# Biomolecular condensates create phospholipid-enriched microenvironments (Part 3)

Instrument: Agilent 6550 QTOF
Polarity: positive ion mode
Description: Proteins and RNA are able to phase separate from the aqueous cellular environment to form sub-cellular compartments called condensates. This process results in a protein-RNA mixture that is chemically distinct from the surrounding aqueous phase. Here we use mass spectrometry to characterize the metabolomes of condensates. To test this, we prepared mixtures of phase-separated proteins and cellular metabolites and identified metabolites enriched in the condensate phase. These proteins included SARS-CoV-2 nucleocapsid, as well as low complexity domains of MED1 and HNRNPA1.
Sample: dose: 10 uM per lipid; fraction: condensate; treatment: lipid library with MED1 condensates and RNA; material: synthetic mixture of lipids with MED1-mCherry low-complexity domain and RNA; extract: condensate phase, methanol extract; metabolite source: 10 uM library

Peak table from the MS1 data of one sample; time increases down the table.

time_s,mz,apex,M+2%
465,331.054,3.3e4,-
465,682.422,2.0e4,-
465,190.090,1.7e4,-
465,283.133,1.7e4,-
465,372.078,1.5e4,-
465,566.427,4.0e4,-
465,646.457,2.5e4,-
467,468.309,6.6e4,-
468,344.193,2.8e4,-
468,646.958,1.7e4,-
468,416.214,1.7e4,-
468,335.074,1.6e4,-
470,224.115,4.5e4,-
470,349.147,1.4e4,-
472,724.396,2.8e4,-
472,128.057,9.3e3,-
473,399.358,3.7e4,-
473,272.080,1.7e4,-
474,148.097,4.2e4,-
474,463.101,4.1e4,-
474,150.059,3.1e4,-
474,176.093,2.6e4,-
474,222.149,2.1e4,-
474,291.085,1.8e4,-
474,284.172,1.6e4,-
474,421.191,1.3e4,-
474,207.124,1.3e4,-
474,323.185,1.2e4,-
475,384.224,3.6e4,-
475,423.109,1.8e4,-
475,460.240,1.0e4,-
476,456.296,1.5e4,-
476,298.189,1.2e4,-
476,441.295,1.1e4,-
477,424.270,4.8e4,-
477,629.153,2.4e4,-
477,408.274,1.4e4,-
479,313.273,9.1e3,-
480,328.201,1.8e4,-
480,199.169,1.3e4,-
481,437.252,5.6e4,-
481,403.246,3.4e4,-
481,436.267,2.1e4,-
481,208.134,1.9e4,-
481,313.140,1.7e4,-
481,255.232,1.3e4,-
481,227.163,1.2e4,-
481,250.144,1.1e4,-
481,198.150,1.0e4,-
481,541.277,9.2e3,-
482,451.267,4.5e4,-
482,419.241,2.8e4,-
482,773.587,2.7e4,-
482,263.235,2.0e4,-
482,213.185,1.7e4,-
482,220.170,1.5e4,-
482,89.070,1.5e4,-
482,609.148,9.6e3,-
482,224.165,9.4e3,-
484,711.506,5.6e4,-
484,734.454,2.5e4,-
484,668.470,2.0e4,-
484,267.158,1.2e4,-
484,297.241,9.7e3,-
484,255.195,9.5e3,-
485,277.181,3.2e4,-
485,482.324,2.2e4,-
485,162.112,2.1e4,-
485,534.320,1.9e4,-
485,774.590,1.6e4,-
485,226.189,1.5e4,-
485,143.118,1.4e4,-
485,307.300,1.4e4,-
485,386.166,1.2e4,-
485,241.181,1.0e4,-
485,338.233,9.3e3,-
486,260.166,2.5e4,-
486,209.189,1.5e4,-
486,768.423,1.3e4,-
486,393.230,1.2e4,-
486,309.173,1.2e4,-
486,213.149,1.0e4,-
487,352.231,4.4e4,-
487,130.050,4.0e4,-
487,102.055,3.3e4,-
487,237.221,3.2e4,-
487,121.051,1.8e4,-
487,144.066,1.8e4,-
487,291.265,1.6e4,-
487,292.191,1.6e4,-
487,236.166,1.4e4,-
487,416.214,1.4e4,-
487,726.449,1.4e4,-
487,149.060,1.1e4,-
487,280.191,9.2e3,-
488,223.206,5.1e4,-
488,295.199,2.8e4,-
488,425.286,1.9e4,-
488,568.458,1.5e4,-
488,269.211,1.2e4,-
488,161.096,1.2e4,-
488,154.086,1.2e4,-
488,307.201,1.1e4,-
488,168.102,1.0e4,-
488,285.241,9.9e3,-
489,230.064,3.6e4,-
489,86.096,3.2e4,-
489,442.282,2.3e4,-
489,456.296,2.0e4,-
489,269.247,1.5e4,-
489,408.274,1.5e4,-
489,197.154,1.2e4,-
489,196.170,9.9e3,-
490,460.240,1.2e4,-
491,192.123,2.1e4,-
491,249.222,1.3e4,-
491,346.010,1.2e4,-
491,328.218,1.0e4,-
492,209.117,3.9e4,-
492,203.106,1.5e4,-
492,313.239,1.2e4,-
492,467.135,1.1e4,-
492,283.196,9.5e3,-
492,210.117,9.0e3,-
492,391.284,8.4e3,-
493,507.127,4.4e4,-
493,326.204,4.2e4,-
493,525.194,4.0e4,-
493,227.200,1.7e4,-
493,138.091,1.7e4,-
493,749.040,1.2e4,-
493,693.446,1.2e4,-
493,160.096,1.0e4,-
493,348.187,9.9e3,-
493,265.181,9.1e3,-
493,299.258,8.6e3,-
493,254.176,8.1e3,-
493,372.077,8.0e3,-
494,335.231,3.2e4,-
494,241.216,1.8e4,-
494,465.216,1.4e4,-
494,327.257,1.0e4,-
494,285.209,9.8e3,-
494,64.015,8.6e3,-
495,622.445,6.4e4,-
495,192.088,2.6e4,-
495,353.233,1.8e4,-
495,153.064,1.2e4,-
495,239.163,1.2e4,-
495,337.062,9.2e3,-
495,271.226,8.1e3,-
496,240.232,2.2e4,-
496,283.225,1.3e4,-
496,335.331,1.1e4,-
496,265.253,9.9e3,-
496,220.140,8.4e3,-
496,393.057,7.6e3,-
497,226.152,3.8e4,-
497,122.095,1.7e4,-
497,338.342,1.3e4,-
497,674.463,1.1e4,-
497,324.217,6.9e3,-
498,347.183,3.9e4,-
498,540.426,3.1e4,-
498,415.239,1.5e4,-
498,283.200,1.0e4,-
498,267.125,1.0e4,-
498,215.128,8.8e3,-
498,289.250,8.1e3,-
498,170.118,6.3e3,-
499,332.184,2.4e4,-
499,149.023,2.0e4,-
499,342.226,1.1e4,-
499,313.197,9.7e3,-
499,252.119,9.5e3,-
500,177.088,2.7e4,-
500,309.179,2.5e4,-
500,578.345,2.5e4,-
500,279.160,1.9e4,-
500,372.229,1.6e4,-
500,356.201,1.4e4,-
500,235.170,1.3e4,-
500,376.211,9.2e3,-
500,361.149,8.0e3,-
500,97.075,6.8e3,-
500,236.130,6.6e3,-
501,333.168,4.7e4,-
501,733.519,3.4e4,-
501,122.081,2.5e4,-
501,388.219,1.7e4,-
501,102.091,1.5e4,-
501,690.483,1.3e4,-
501,269.139,1.2e4,-
501,430.191,1.0e4,-
501,252.160,9.9e3,-
501,430.264,9.9e3,-
501,359.183,8.9e3,-
501,355.292,8.1e3,-
501,922.010,7.6e3,-
501,243.195,7.1e3,-
501,386.255,7.0e3,-
502,510.053,5.6e4,19
502,355.209,4.6e4,-
502,778.480,2.0e4,-
502,335.113,1.3e4,-
502,378.178,1.3e4,-
502,868.610,1.0e4,-
502,205.086,6.9e3,-
502,280.159,6.1e3,-
502,399.248,5.7e3,-
502,215.166,5.3e3,-
503,756.548,1.8e4,-
503,1048.642,1.7e4,-
503,316.210,1.3e4,-
503,622.374,8.2e3,-
503,200.054,8.1e3,-
503,356.241,6.4e3,-
503,229.145,6.4e3,-
504,308.186,6.2e3,-
505,391.019,2.3e4,-
505,214.033,8.3e3,-
505,793.633,7.7e3,-
505,233.057,6.3e3,-
505,256.192,5.9e3,-
505,262.179,5.4e3,-
505,153.094,5.0e3,-
505,397.344,4.8e3,-
505,214.121,4.8e3,-
505,370.331,3.6e3,-
506,249.109,2.7e4,-
506,682.422,7.0e3,-
506,445.205,6.8e3,-
506,754.482,5.1e3,-
506,292.226,4.9e3,-
506,216.160,4.5e3,-
506,281.210,4.4e3,-
507,769.548,5.3e4,-
507,551.153,2.2e4,-
507,192.051,2.0e4,-
507,776.519,7.2e3,-
507,519.045,7.0e3,-
507,369.308,6.9e3,-
507,247.130,6.0e3,-
507,720.439,5.7e3,-
507,210.078,5.6e3,-
507,1468.130,5.4e3,-
507,227.129,5.3e3,-
507,306.206,4.2e3,-
508,482.324,5.4e4,-
508,468.221,4.1e4,-
508,412.281,2.3e4,-
508,238.144,2.0e4,-
508,179.075,8.3e3,-
508,440.251,6.6e3,-
508,195.110,6.0e3,-
508,548.293,5.9e3,-
508,95.085,5.8e3,-
508,587.225,5.7e3,-
508,210.155,4.7e3,-
508,261.221,4.7e3,-
509,546.198,1.9e4,-
509,509.246,1.9e4,-
509,493.151,1.9e4,-
509,239.117,1.4e4,-
509,437.256,1.1e4,-
509,511.161,1.1e4,-
509,770.475,9.4e3,-
509,411.285,9.2e3,-
509,586.359,9.0e3,-
509,285.173,6.6e3,-
509,399.322,4.9e3,-
509,253.215,4.8e3,-
510,504.266,1.2e4,-
510,461.359,1.1e4,-
510,342.226,9.8e3,-
510,309.172,9.1e3,-
510,343.258,7.0e3,-
510,269.174,6.5e3,-
510,246.172,6.1e3,-
510,305.271,5.8e3,-
510,383.327,5.7e3,-
510,275.164,5.7e3,-
510,421.335,5.0e3,-
510,194.154,4.6e3,-
510,300.256,4.5e3,-
510,281.248,4.3e3,-
511,368.255,6.2e4,-
511,274.104,3.5e4,-
511,192.087,3.4e4,-
511,192.123,2.4e4,-
511,315.264,2.2e4,-
511,266.212,1.4e4,-
511,413.281,8.5e3,-
511,720.554,8.1e3,-
511,206.080,7.4e3,-
511,715.482,6.3e3,-
511,287.228,5.7e3,-
511,214.086,5.2e3,-
511,261.168,5.0e3,-
511,185.120,4.6e3,-
511,247.227,4.6e3,-
511,355.257,4.4e3,-
511,146.081,4.4e3,-
511,275.256,4.2e3,-
511,353.304,4.2e3,-
511,388.250,4.1e3,-
511,369.334,4.1e3,-
511,411.358,4.0e3,-
511,155.107,4.0e3,-
511,272.224,3.9e3,-
512,474.218,1.3e4,-
512,854.519,1.2e4,-
512,328.206,1.0e4,-
512,260.126,9.4e3,-
512,297.278,8.8e3,-
512,706.538,8.6e3,-
512,341.198,7.2e3,-
512,327.288,7.0e3,-
512,230.175,6.8e3,-
512,371.289,6.7e3,-
512,250.181,6.3e3,-
512,163.076,6.1e3,-
512,231.132,5.9e3,-
512,675.467,5.9e3,-
512,250.988,5.1e3,-
512,258.208,4.8e3,-
512,141.092,4.8e3,-
512,162.111,4.8e3,-
512,296.202,4.7e3,-
512,233.075,4.5e3,-
512,179.108,4.4e3,-
512,309.281,4.4e3,-
512,278.259,4.1e3,-
512,416.219,3.9e3,-
512,145.098,3.6e3,-
513,383.254,5.4e4,-
513,208.119,5.3e4,-
513,307.115,2.8e4,-
513,473.265,2.3e4,-
513,297.113,2.0e4,-
513,224.127,1.8e4,-
513,222.120,1.6e4,-
513,255.124,1.5e4,-
513,354.230,1.2e4,-
513,219.101,1.1e4,-
513,173.056,1.0e4,-
513,283.201,9.5e3,-
513,253.141,9.4e3,-
513,297.242,9.0e3,-
513,134.081,8.7e3,-
513,257.211,7.7e3,-
513,181.122,7.1e3,-
513,257.179,7.0e3,-
513,721.507,6.4e3,-
513,196.134,6.1e3,-
513,385.308,6.0e3,-
513,181.052,5.8e3,-
513,211.129,5.5e3,-
513,234.185,5.4e3,-
513,342.302,4.6e3,-
513,292.272,4.5e3,-
513,197.119,4.5e3,-
513,328.287,4.3e3,-
514,173.128,5.3e4,-
514,369.243,4.8e4,-
514,306.130,3.7e4,-
514,219.138,2.9e4,-
514,124.084,2.2e4,-
514,190.107,1.2e4,-
514,313.244,9.9e3,-
514,204.122,9.4e3,-
514,249.185,8.5e3,-
514,162.077,8.3e3,-
514,478.322,7.8e3,-
514,191.105,7.5e3,-
514,271.194,7.3e3,-
514,343.226,7.1e3,-
514,308.189,6.4e3,-
514,123.082,6.1e3,-
514,532.297,5.9e3,-
514,395.258,5.4e3,-
514,199.101,4.9e3,-
514,367.094,4.8e3,-
514,256.129,4.5e3,-
514,221.189,4.3e3,-
515,678.507,2.4e4,-
515,755.532,2.3e4,-
516,357.237,6.7e4,-
516,118.086,4.6e4,-
516,728.453,2.8e4,-
516,209.155,2.2e4,-
516,348.724,1.7e4,-
516,410.254,1.3e4,-
517,702.422,5.2e4,-
518,512.247,3.7e4,-
518,495.220,2.6e4,-
518,636.460,2.4e4,-
519,644.426,5.5e4,-
520,1271.912,3.1e4,-
522,358.208,3.6e4,-
